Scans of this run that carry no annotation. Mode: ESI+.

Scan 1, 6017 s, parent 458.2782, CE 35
233.1300=1.00 322.9319=0.29 440.3773=0.20 412.3049=0.03 391.4488=0.03 189.1671=0.02 394.7743=0.02 384.2581=0.02

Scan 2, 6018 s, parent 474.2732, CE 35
277.0928=1.00 456.3990=0.61 418.3048=0.25 457.0667=0.21 366.9542=0.21 439.1516=0.19 307.2747=0.13 400.3640=0.12 406.4666=0.12 371.9684=0.11 429.1895=0.10 266.7486=0.09 281.1942=0.09 390.4220=0.09 432.3390=0.09 334.0712=0.09 304.1077=0.09 455.3462=0.08 416.2312=0.08 144.1590=0.08 332.1447=0.07 428.3817=0.07 175.1923=0.07 171.1749=0.07 353.2229=0.06 375.3511=0.06 436.2510=0.06 213.2302=0.06 326.1747=0.06 384.8192=0.06 382.4284=0.06 151.0047=0.06 372.6779=0.06 376.3868=0.06 325.4026=0.06 447.3972=0.05

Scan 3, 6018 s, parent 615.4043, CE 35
599.5027=1.00 559.5839=0.62 555.4955=0.22 561.3476=0.21 543.4510=0.20 397.3596=0.17 431.3397=0.14 529.5446=0.13 209.0357=0.13 393.3760=0.13 371.3058=0.11 317.2614=0.11 589.5364=0.10 378.3652=0.10 207.1499=0.10 525.3227=0.09 486.9976=0.09 308.8665=0.08 348.2616=0.08 585.2941=0.07 471.5447=0.07 473.1669=0.07 352.2690=0.07 503.0726=0.07 563.1265=0.07 587.3293=0.07 430.2363=0.06 277.3203=0.06 336.9310=0.06 375.2106=0.06 266.2611=0.05 539.8916=0.05 231.1382=0.05 483.9642=0.04 461.5413=0.04 463.9557=0.04

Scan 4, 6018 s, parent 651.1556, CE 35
271.0837=1.00 519.1823=0.50 433.1079=0.06 632.5978=0.06 453.0989=0.04 565.1539=0.04 475.2516=0.04 633.5503=0.03

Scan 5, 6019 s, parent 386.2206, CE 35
368.2746=1.00 320.2620=0.29 328.3309=0.27 369.0085=0.23 317.1985=0.22 371.3312=0.22 314.3165=0.17 329.3618=0.16 237.0156=0.14 326.2309=0.14 248.0217=0.14 300.2361=0.14 318.2319=0.14 233.2647=0.13 358.4149=0.11 302.2023=0.09 285.0802=0.08 255.7833=0.08 370.3665=0.08 169.0919=0.06

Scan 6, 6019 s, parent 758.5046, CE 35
724.0086=1.00 597.3685=0.97 740.9095=0.93 706.5509=0.89 562.3329=0.83 530.5632=0.83 699.4380=0.77 741.5427=0.70 701.1765=0.64 513.5493=0.63 501.3023=0.62 575.3535=0.61 742.1750=0.49 409.1429=0.46 555.5104=0.43 379.1684=0.42 595.4273=0.41 529.5817=0.41 671.1456=0.39 279.2272=0.38 697.6895=0.38 715.3385=0.37 488.3516=0.36 685.3007=0.33 561.2762=0.32 627.3162=0.32 607.3774=0.30 701.9342=0.29 340.7377=0.29 515.4180=0.29 576.4007=0.28 475.3344=0.28 425.1291=0.27 311.1828=0.27 629.2648=0.27 729.6763=0.26

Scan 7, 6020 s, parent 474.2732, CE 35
456.5073=1.00 276.9555=0.70 376.3116=0.22 443.0602=0.22 189.0897=0.21 455.4849=0.20 382.4456=0.18 428.7411=0.18 390.0506=0.17 366.3267=0.14 457.6629=0.13 353.8549=0.12 430.3210=0.12 327.0750=0.12 241.0598=0.12 341.2699=0.11 440.7498=0.11 303.0376=0.11 264.2110=0.10 409.2704=0.10 387.3578=0.10 356.9914=0.09 360.2193=0.09 273.2070=0.08 412.2123=0.08 361.2559=0.08 269.0033=0.08 302.3079=0.07 202.9468=0.07 149.1031=0.06 330.3292=0.06 295.2705=0.06 384.9795=0.06 458.9551=0.06 437.2942=0.06 365.3012=0.05

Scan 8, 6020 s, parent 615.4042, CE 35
599.3291=1.00 559.6493=0.56 397.1257=0.35 559.0366=0.26 571.4165=0.23 429.1394=0.20 555.3655=0.20 366.3177=0.16 490.3888=0.13 529.3902=0.13 430.3505=0.11 469.1453=0.10 513.4526=0.10 341.2825=0.10 367.4414=0.09 479.4468=0.08 557.4797=0.08 191.9082=0.08 408.0698=0.07 370.4478=0.07 511.4177=0.07 357.2596=0.07 349.4341=0.06 258.9757=0.06 485.2052=0.06 285.2234=0.05 431.4700=0.05 417.3965=0.05 519.5552=0.05 193.1617=0.05 427.2998=0.04 467.5195=0.04 585.3429=0.04 481.7086=0.04 289.2602=0.04 389.3301=0.04

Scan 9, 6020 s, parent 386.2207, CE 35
368.3704=1.00 371.1308=0.24 343.1815=0.23 302.0902=0.18 211.9443=0.17 326.0334=0.15 247.2337=0.14 125.1361=0.14 132.8744=0.13 199.0976=0.13 272.2015=0.13 210.0749=0.12 161.0435=0.11 372.6582=0.10 359.3482=0.09 350.3645=0.09 358.0389=0.09 260.2053=0.06

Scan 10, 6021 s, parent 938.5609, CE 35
771.3377=1.00 840.3802=0.90 920.7046=0.67 417.3415=0.61 575.9443=0.38 359.3654=0.27 810.6541=0.23 418.3130=0.22 569.0966=0.19

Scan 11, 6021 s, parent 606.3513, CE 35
588.4974=1.00 548.4261=0.93 587.6149=0.76 547.3104=0.50 518.5696=0.40 439.1676=0.37 546.6103=0.32 562.6935=0.29 545.7379=0.28 323.0826=0.26 348.3047=0.24 307.2202=0.24 544.6719=0.21 234.9000=0.20 422.3743=0.15 190.8870=0.15 504.6977=0.15 578.5617=0.15 433.8781=0.14 450.5239=0.13 550.0969=0.13 233.1720=0.11 499.4714=0.11 561.6548=0.10 574.2046=0.10 365.3335=0.10 475.1759=0.10 317.0378=0.10 489.2183=0.09 570.7366=0.09 480.4532=0.09 522.6287=0.09 505.5118=0.08 251.1668=0.07 352.3448=0.07 529.5863=0.07

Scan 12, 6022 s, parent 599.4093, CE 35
581.4506=1.00 541.4750=0.37 525.2264=0.17 467.2889=0.17 399.3304=0.15 555.5662=0.14 289.1582=0.14 309.3246=0.13 353.4228=0.12 527.2872=0.12 553.0286=0.12 417.1882=0.11 439.4417=0.11 480.2861=0.10 539.5016=0.10 482.1949=0.09 497.5225=0.08 427.2396=0.08 542.2750=0.08 481.5601=0.08 338.2333=0.07 519.3515=0.07 434.6959=0.07 393.4146=0.07 299.0405=0.07 290.2704=0.07 557.4101=0.07 453.3809=0.06 493.4321=0.06 417.7938=0.06 475.3012=0.06 379.3688=0.06 373.0882=0.06 391.3773=0.06 196.0974=0.06 295.0324=0.05

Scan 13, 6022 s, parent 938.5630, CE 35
820.1678=1.00 685.6465=0.82 902.2950=0.71 903.2772=0.53 736.6487=0.41 686.4410=0.34 611.5977=0.31 780.6619=0.25

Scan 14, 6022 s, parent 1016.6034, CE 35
998.7332=1.00 713.2318=0.49 323.2184=0.48 1001.5649=0.45 510.0643=0.29 659.7163=0.24 527.3661=0.17 888.0129=0.15 587.0496=0.14 956.0402=0.12 800.4808=0.09

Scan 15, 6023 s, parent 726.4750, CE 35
529.4795=1.00 562.6417=0.60 673.3968=0.46 708.7090=0.35 561.3009=0.22 511.4401=0.15 691.3607=0.15 707.5611=0.09 335.3422=0.09 666.3908=0.08 381.2654=0.07 423.4610=0.07 637.3740=0.07 597.6575=0.07 698.3571=0.07 526.5731=0.06 612.4111=0.06 407.3277=0.06 538.4538=0.06 568.5003=0.06 394.9441=0.06 594.6229=0.05 468.2787=0.05 355.1817=0.05 655.0768=0.05 625.2875=0.05 394.1131=0.05 481.5309=0.04 580.3334=0.04 435.1575=0.04 353.0588=0.04 227.0724=0.04 309.1872=0.04 473.4645=0.04 652.3075=0.04 592.4454=0.04

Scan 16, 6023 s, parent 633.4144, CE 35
616.3359=1.00 576.4298=0.54 590.2938=0.45 447.2932=0.22 615.3789=0.20 296.2424=0.15 303.8203=0.14 416.2360=0.14 575.0443=0.13 518.3790=0.13 578.5711=0.12 399.2895=0.12 293.3455=0.11 471.4279=0.10 464.2770=0.10 367.2550=0.10 437.2589=0.09 574.3334=0.09 617.5832=0.09 247.2243=0.09 532.2011=0.08 572.5172=0.08 315.1026=0.08 337.3074=0.08 489.3987=0.07 552.3202=0.07 588.3932=0.07 460.7687=0.06 589.0012=0.06 369.3226=0.06 546.2195=0.06 490.3477=0.05 360.2419=0.05 394.3692=0.05 420.4340=0.05 560.2700=0.05

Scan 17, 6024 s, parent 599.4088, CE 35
581.3382=1.00 541.3550=0.45 319.3415=0.29 537.5331=0.25 553.3211=0.25 497.3478=0.22 511.5424=0.21 525.3076=0.19 435.1478=0.18 282.9572=0.18 353.2059=0.17 292.1325=0.17 455.3594=0.16 381.3118=0.16 307.1710=0.16 580.6473=0.14 327.3470=0.14 323.0579=0.13 515.5527=0.13 263.0995=0.12 255.1816=0.12 423.1674=0.11 211.0730=0.11 275.3138=0.10 309.3195=0.10 289.2708=0.10 429.3950=0.10 427.4238=0.09 487.3849=0.09 409.3431=0.09 367.2374=0.09 555.3322=0.08 318.2130=0.08 523.5467=0.08 505.7430=0.07 261.9727=0.07

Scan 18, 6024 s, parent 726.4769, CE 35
529.4036=1.00 673.3187=0.35 561.7072=0.21 708.5244=0.21 562.5635=0.19 690.6998=0.16 709.4598=0.10 691.5383=0.09 707.5678=0.07 335.3264=0.07 536.6409=0.06 437.0583=0.05 440.5141=0.05 593.3611=0.05 571.5455=0.05 381.0114=0.05 666.7768=0.04 455.2431=0.04 652.5681=0.04 650.4749=0.04 667.7350=0.04 534.5612=0.04 665.5046=0.04 637.6757=0.04 477.3386=0.03 525.6592=0.03 695.5737=0.03 422.3511=0.03 263.2338=0.03 379.3725=0.03 568.6156=0.03 676.7047=0.03 470.3813=0.03 511.9078=0.03 395.3675=0.02 421.4463=0.02

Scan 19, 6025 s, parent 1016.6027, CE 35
834.7754=1.00 788.7854=0.70 998.8052=0.69 341.1841=0.66 998.1252=0.62 873.7009=0.57 435.4716=0.46 411.2894=0.42 876.7891=0.40 759.7046=0.40 815.4197=0.39 1000.7637=0.36 680.3337=0.35 765.9822=0.33 353.2318=0.33 642.6244=0.33 979.6360=0.33 868.9181=0.32 761.6958=0.32 366.7393=0.29 799.9094=0.26 687.7039=0.21 323.3491=0.20

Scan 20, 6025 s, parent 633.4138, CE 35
616.3914=1.00 575.7647=0.40 576.4482=0.29 572.5738=0.23 522.1680=0.20 578.3613=0.17 560.4352=0.17 462.2958=0.16 631.2449=0.12 403.4258=0.11 328.9890=0.11 545.2004=0.11 423.0226=0.10 593.7745=0.10 573.6133=0.10 518.3649=0.09 574.7358=0.08 557.7738=0.08 602.5875=0.08 355.1712=0.08 598.6940=0.07 420.1900=0.07 358.0490=0.07 488.4802=0.07 319.9154=0.07 449.3424=0.06 307.0563=0.06 427.2781=0.06 366.4253=0.06 353.2557=0.05 503.6124=0.05 533.6425=0.05 288.1706=0.04 207.1684=0.04 279.0053=0.04 588.1466=0.03

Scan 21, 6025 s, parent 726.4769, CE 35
709.5511=1.00 530.3106=0.80 593.4869=0.74 683.3069=0.61 453.3314=0.60 561.3144=0.59 639.4041=0.53 708.5273=0.49 669.3149=0.49 478.9864=0.48 567.4048=0.48 692.3143=0.39 695.2098=0.38 691.2861=0.37 317.0939=0.36 613.6187=0.34 553.2455=0.34 667.5830=0.33 523.4067=0.30 511.4196=0.28 653.3663=0.28 505.4565=0.28 674.2759=0.28 654.1185=0.25 464.5676=0.24 361.2281=0.24 365.4268=0.23 471.2886=0.23 349.2618=0.23 627.7526=0.22 529.4172=0.21 439.4147=0.21 604.3774=0.20 562.5351=0.20 307.3806=0.20 681.6802=0.19

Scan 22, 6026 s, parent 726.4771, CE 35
709.6535=1.00 530.2966=0.69 667.4638=0.60 669.6614=0.39 653.3798=0.38 708.9062=0.35 495.3846=0.34 419.4506=0.33 627.6042=0.32 595.7552=0.32 270.8307=0.31 561.7955=0.29 694.3311=0.29 293.3343=0.28 708.0466=0.26 593.3244=0.26 553.6769=0.26 527.3305=0.26 523.4999=0.25 639.5032=0.25 562.6049=0.22 385.1796=0.22 529.4540=0.21 674.3522=0.20 365.2492=0.20 405.2148=0.19 559.3040=0.19 581.2183=0.19 567.4835=0.19 673.6153=0.18 423.3718=0.18 305.2706=0.18 623.4313=0.16 579.3970=0.16 629.4257=0.16 395.2628=0.16

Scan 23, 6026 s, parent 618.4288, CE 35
600.5552=1.00 558.3914=0.95 574.3996=0.81 560.4915=0.68 599.7610=0.44 586.4185=0.34 564.1738=0.33 232.1499=0.30 498.6767=0.30 572.5367=0.28 470.3918=0.26 432.6842=0.25 428.3461=0.24 308.9843=0.22 472.4297=0.22 492.2242=0.22 491.4279=0.20 464.2747=0.16 589.2258=0.15 192.1263=0.15 581.8420=0.14 514.3499=0.13 324.0891=0.12 283.0712=0.11 482.2863=0.10 420.4699=0.10 579.9200=0.09 244.0931=0.09 502.3636=0.09 278.2981=0.09 458.6647=0.08 544.3748=0.08 575.1038=0.08 447.6736=0.07 264.3160=0.07 559.3463=0.06

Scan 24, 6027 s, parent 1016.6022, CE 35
999.8259=1.00 909.8519=0.60 955.7211=0.59 957.7313=0.51 635.3573=0.49 940.1779=0.44 562.4004=0.40 828.6306=0.40 335.3171=0.37 715.4706=0.30 673.9668=0.28 471.2795=0.26 971.8940=0.26 743.4540=0.23 970.6038=0.23 535.7290=0.20 713.6407=0.18 750.2196=0.18

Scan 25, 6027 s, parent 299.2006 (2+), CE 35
278.1818=1.00 261.1510=0.46 270.1130=0.25 455.2748=0.24 248.1829=0.23 249.2192=0.23 222.1336=0.18 281.1855=0.15 443.3823=0.13 107.0193=0.11 236.1975=0.11 215.2071=0.11 257.0533=0.08 240.2298=0.07 125.1008=0.07 287.2261=0.07 290.2753=0.07 445.3586=0.07 555.4924=0.06 155.1134=0.05 227.1977=0.05 181.0816=0.05 96.8741=0.05 233.1870=0.04 228.1092=0.04 487.4015=0.04 323.2484=0.04 171.1344=0.04 195.2073=0.04 225.0735=0.04 272.1617=0.04 278.8795=0.04 286.1783=0.03 326.2976=0.03 235.3169=0.03 245.1097=0.03

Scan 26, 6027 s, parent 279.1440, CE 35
261.2342=1.00 188.9415=0.69 220.9867=0.58 236.2429=0.58 264.1351=0.56 237.2635=0.53 243.1548=0.41 260.3075=0.33 262.9050=0.28 223.1394=0.24 250.3162=0.22 200.9489=0.20 251.0652=0.18 186.9212=0.17 191.0932=0.16 166.9854=0.15 193.0795=0.14 137.0981=0.14 194.8715=0.13 257.7236=0.12 181.1684=0.12 233.1407=0.12 150.9094=0.12 109.9498=0.09 162.9644=0.09 199.1706=0.09 207.1613=0.08 139.1829=0.08 262.1565=0.08 235.0043=0.07 203.0823=0.07 125.1196=0.07 173.0790=0.06 148.1408=0.06 209.1449=0.06 104.9499=0.05

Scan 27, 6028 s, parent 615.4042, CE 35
558.5306=1.00 598.4070=0.76 557.8947=0.22 430.3920=0.21 540.2233=0.10 334.2563=0.09 418.5004=0.08 414.7139=0.08 261.2239=0.07 580.4901=0.06 412.4220=0.06 380.2643=0.06 574.3301=0.06 309.3647=0.06 556.3969=0.05 366.0563=0.05 379.1593=0.05 391.8682=0.05 432.3223=0.05 298.3443=0.04 514.3907=0.04 522.4039=0.04 536.4001=0.04 453.9841=0.04 489.3791=0.04 455.2083=0.04 347.1541=0.04 407.0213=0.04 234.1715=0.04 332.9364=0.04 220.1774=0.04 516.4171=0.04 512.3231=0.04 446.5312=0.03 207.2294=0.03 278.1561=0.03

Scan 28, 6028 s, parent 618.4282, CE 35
600.5450=1.00 398.2184=0.35 368.1170=0.35 408.8530=0.28 590.5732=0.27 560.8206=0.24 583.4249=0.21 486.3582=0.19 515.3432=0.18 444.4141=0.18 556.3670=0.17 582.5555=0.17 275.3277=0.17 423.0095=0.16 530.4278=0.15 406.2628=0.14 533.9064=0.13 572.5613=0.13 504.3507=0.12 321.8281=0.11 555.5208=0.11 558.7690=0.11 575.7676=0.11 347.2458=0.10 208.9049=0.10 226.9944=0.10 562.5650=0.09 191.9678=0.09 574.2729=0.09 223.8713=0.08 514.7346=0.07 446.3068=0.07

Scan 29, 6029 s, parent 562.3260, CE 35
543.4648=1.00 323.0122=0.98 503.2092=0.70 234.9180=0.63 504.2159=0.56 544.4534=0.49 365.1882=0.41 501.5295=0.39 473.3491=0.36 526.5251=0.22 319.3301=0.22 517.5599=0.19 352.7634=0.19 525.3942=0.18 308.9514=0.17 191.0688=0.17 221.1168=0.17 474.5384=0.16 394.3545=0.15 475.3141=0.15 460.6954=0.15 436.2014=0.15 488.4090=0.15 362.3900=0.14 428.0754=0.13 189.1607=0.13 376.3695=0.12 502.2703=0.12 484.5466=0.12 392.1969=0.12 491.1005=0.12 534.1849=0.12 354.1956=0.12 415.3816=0.12 339.3136=0.11 417.7225=0.11

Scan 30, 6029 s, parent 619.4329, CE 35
601.4974=1.00 583.4238=0.53 561.4679=0.50 559.4830=0.42 573.3424=0.37 557.5414=0.31 447.1478=0.30 271.0629=0.25 515.0223=0.23 433.5009=0.23 531.4697=0.22 311.1998=0.21 527.3408=0.20 600.8495=0.20 591.4692=0.18 279.0582=0.17 405.4207=0.17 346.9465=0.17 355.1254=0.15 293.0742=0.15 291.0952=0.14 397.3103=0.13 499.0392=0.13 513.4637=0.12 445.2724=0.11 487.3300=0.10 471.3218=0.10 473.8110=0.10 602.5632=0.10 274.9656=0.10 461.5341=0.09 475.4227=0.09 460.5287=0.08 422.1457=0.08 489.7967=0.08 318.9827=0.07

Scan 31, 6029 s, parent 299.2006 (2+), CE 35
278.2145=1.00 261.2740=0.48 248.2021=0.30 455.2473=0.25 281.1314=0.19 270.1401=0.16 222.1670=0.15 106.9767=0.12 249.1881=0.12 290.3037=0.10 443.3266=0.09 215.1731=0.08 240.1856=0.08 236.2232=0.08 275.2653=0.06 272.2632=0.05 125.0355=0.05 155.1640=0.04 253.0852=0.04 487.2932=0.04 145.1423=0.04 257.1788=0.04 287.1643=0.04 269.4880=0.04 229.1949=0.04 349.3144=0.04 445.2926=0.04 185.0961=0.04 228.1114=0.04 241.3319=0.03 326.1613=0.03 94.8958=0.03 223.1552=0.03 152.3163=0.03 211.0440=0.03 245.0523=0.03

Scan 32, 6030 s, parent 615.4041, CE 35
597.3880=1.00 429.3537=0.18 557.3707=0.18 377.2950=0.05 389.2473=0.05 261.2691=0.05 539.3113=0.04 363.1744=0.04 247.2396=0.04 285.1388=0.04 220.9752=0.03 497.2651=0.03 351.3093=0.03 523.3278=0.03 513.3738=0.03 299.2538=0.03 273.2393=0.03 233.1126=0.03 579.4944=0.03 447.3932=0.03 311.2989=0.02 521.3225=0.02 364.2343=0.02 275.1889=0.02 287.2513=0.02

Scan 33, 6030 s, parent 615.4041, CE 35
558.5343=1.00 598.4286=0.89 557.9124=0.38 430.5265=0.28 556.7592=0.10 516.3276=0.09 312.2508=0.07 365.4054=0.07 390.2794=0.07 353.3323=0.07 302.2943=0.06 498.4660=0.06 446.2797=0.05 540.3109=0.05 369.2880=0.05 474.3164=0.05 530.2704=0.05 486.1201=0.05 352.2104=0.04 287.3394=0.04 197.0986=0.04 233.0299=0.04 574.3625=0.04 308.2502=0.04 344.1634=0.04 195.1643=0.04 315.1032=0.04 275.1729=0.03 408.3484=0.03 198.0630=0.03 418.6935=0.03 389.4723=0.03 347.2950=0.03 447.3469=0.03 554.4537=0.03 582.3127=0.03

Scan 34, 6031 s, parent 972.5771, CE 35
727.6716=1.00 410.6616=0.94 768.4037=0.79 912.6518=0.73 693.5944=0.70 725.7489=0.64 628.3726=0.61 823.4220=0.52 394.2946=0.50 810.4719=0.49 856.8377=0.48 778.3524=0.43 704.2521=0.40 309.1213=0.37 955.1995=0.30 535.2426=0.29 784.4022=0.27 370.9553=0.24 884.2977=0.24 731.0488=0.24 826.4329=0.16

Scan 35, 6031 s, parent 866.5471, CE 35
507.3940=1.00 651.4121=0.67 848.6286=0.62 847.9673=0.58 831.1254=0.49 849.3285=0.42 635.2281=0.42 575.3682=0.33 838.0210=0.30 831.7421=0.29 618.5462=0.21 687.0126=0.21 736.4789=0.19 694.3763=0.17 792.3080=0.17 776.4807=0.16 413.0563=0.15 485.7327=0.14 503.4624=0.14 261.2052=0.12 591.1829=0.12 808.4053=0.12 734.4024=0.11 371.3064=0.11 807.0806=0.11 542.1507=0.11 541.2589=0.11 626.6259=0.09 520.9874=0.09 818.0606=0.09 342.1603=0.09 664.8453=0.09 801.1356=0.08 490.8921=0.08 696.4182=0.08 509.3657=0.08

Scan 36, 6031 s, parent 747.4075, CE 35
729.4957=1.00 535.2585=1.00 728.6003=0.55 547.4588=0.36 686.7537=0.29 469.3124=0.27 687.4738=0.27 617.1779=0.23 546.8481=0.23 419.3124=0.17 673.4077=0.16 646.5211=0.16 485.4880=0.14 403.3038=0.14 689.4589=0.13 702.6645=0.13 451.3399=0.12 588.2787=0.12 589.5148=0.11 619.5169=0.11 659.5107=0.10 585.5535=0.10 568.6691=0.10 397.2723=0.10 635.2610=0.10 452.4067=0.10 715.2814=0.10 447.4919=0.10 445.5078=0.09 321.2881=0.09 641.3809=0.09 562.4143=0.09 349.2689=0.08 615.4394=0.08 410.2911=0.08 351.0105=0.08

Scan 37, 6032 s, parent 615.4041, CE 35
597.3988=1.00 557.3816=0.19 429.3889=0.16 261.2573=0.06 579.4029=0.05 221.2063=0.04 389.3078=0.04 539.3749=0.04 363.2609=0.04 247.2104=0.04 523.2960=0.03 377.4410=0.03 497.4582=0.03 445.3228=0.03 285.1714=0.03 273.2382=0.03 447.4072=0.03 351.2136=0.03 299.1958=0.03 521.4441=0.03 555.4133=0.02 353.1857=0.02 287.3051=0.02 323.2662=0.02 311.2780=0.02 509.3234=0.02 209.2145=0.02

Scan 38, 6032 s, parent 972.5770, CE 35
498.8784=1.00 413.0392=0.56 774.9741=0.51 953.7928=0.38 367.0783=0.34 350.7117=0.34 831.0764=0.33 455.1429=0.33 652.7057=0.31 766.7767=0.28 309.1839=0.26 584.9834=0.24 620.6867=0.24 684.6977=0.21 954.8542=0.19 912.6302=0.19 476.1394=0.17

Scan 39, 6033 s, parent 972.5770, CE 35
955.5772=1.00 779.3774=0.50 571.1203=0.44 367.6517=0.38 695.2478=0.37 857.8137=0.36 337.0176=0.35 290.1684=0.35 643.6735=0.34 395.1444=0.31 869.5778=0.26 323.1405=0.26 433.3087=0.26 843.5812=0.24 615.5634=0.23 310.2682=0.22 456.3916=0.20 468.6545=0.20 914.7609=0.19 553.3591=0.18 526.7248=0.17 807.0485=0.16 377.9665=0.16 561.6122=0.14 657.4730=0.13 505.5176=0.13 866.0101=0.13 744.7310=0.12 375.7563=0.12 717.6389=0.12 435.2798=0.12 912.4637=0.12 394.2569=0.12 914.0570=0.12 853.7858=0.12 307.1605=0.12

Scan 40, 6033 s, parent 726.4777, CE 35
669.8611=1.00 710.2438=0.93 452.3040=0.84 685.7592=0.82 555.3428=0.75 670.7717=0.74 711.0344=0.71 384.7087=0.71 500.2242=0.54 694.3908=0.48 709.5051=0.48 564.4988=0.46 582.1163=0.44 521.4909=0.43 640.6583=0.41 602.2666=0.38 684.8963=0.37 336.1366=0.36 667.9724=0.36 654.3482=0.35 639.6199=0.35 483.1162=0.34 566.3276=0.32 397.3955=0.29 387.3535=0.28 693.5527=0.27 298.2289=0.27 626.5093=0.26 538.1572=0.26 292.8018=0.25 480.4236=0.25 629.1738=0.25 248.8562=0.25 610.6406=0.24 422.2536=0.24 558.6863=0.24

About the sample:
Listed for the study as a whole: Petroselinum crispum, blank sample
Instrument: LTQ-FT (Thermo Fisher Scientific)
Run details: cultivar: Paramount; tissue: shoot; organism: Petroselinum crispum; treatment: greenhouse grown
Dataset: LC-MS analysis of parsley
